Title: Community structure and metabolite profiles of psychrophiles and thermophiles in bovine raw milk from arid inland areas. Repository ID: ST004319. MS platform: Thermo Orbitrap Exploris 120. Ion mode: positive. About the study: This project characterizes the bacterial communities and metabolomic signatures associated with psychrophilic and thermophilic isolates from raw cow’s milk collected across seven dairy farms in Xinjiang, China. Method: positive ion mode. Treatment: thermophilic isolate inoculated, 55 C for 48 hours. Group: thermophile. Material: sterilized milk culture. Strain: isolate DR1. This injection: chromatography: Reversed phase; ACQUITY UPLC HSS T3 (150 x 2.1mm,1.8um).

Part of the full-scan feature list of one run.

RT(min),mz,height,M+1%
3.96,333.124,1.9e5,22
3.96,157.515,5.6e4,-
3.97,433.114,3.9e5,23
3.99,591.360,1.2e5,36
3.99,613.342,8.4e4,34
4.00,380.887,9.8e4,70
4.01,281.197,1.3e5,19
4.01,194.045,1.8e5,11
4.01,410.107,1.6e5,18
4.01,499.303,1.0e5,30
4.02,166.050,2.2e5,9
4.02,226.072,7.0e4,-
4.02,428.229,6.5e4,32
4.02,303.179,7.5e4,-
4.03,463.125,5.6e5,25
4.03,323.473,2.3e5,-
4.03,308.878,7.7e4,43
4.04,652.413,3.9e5,28
4.04,298.091,2.6e5,12
4.04,102.034,2.5e5,-
4.04,258.098,1.2e5,-
4.04,318.197,7.6e4,30
4.04,326.710,6.6e4,-
4.04,185.115,7.3e4,-
4.05,588.411,1.1e5,33
4.05,430.962,9.7e4,-
4.05,566.429,9.0e4,38
4.05,283.718,5.6e4,-
4.05,359.088,5.5e4,-
4.05,379.229,7.6e4,42
4.05,213.103,6.4e4,-
4.05,284.222,6.0e4,-
4.05,645.939,5.4e4,-
4.06,237.170,2.7e5,13
4.06,376.757,1.3e5,58
4.07,357.237,2.3e5,34
4.07,696.439,1.4e5,32
4.07,259.152,1.3e5,-
4.07,460.255,1.3e5,25
4.07,348.723,1.4e5,36
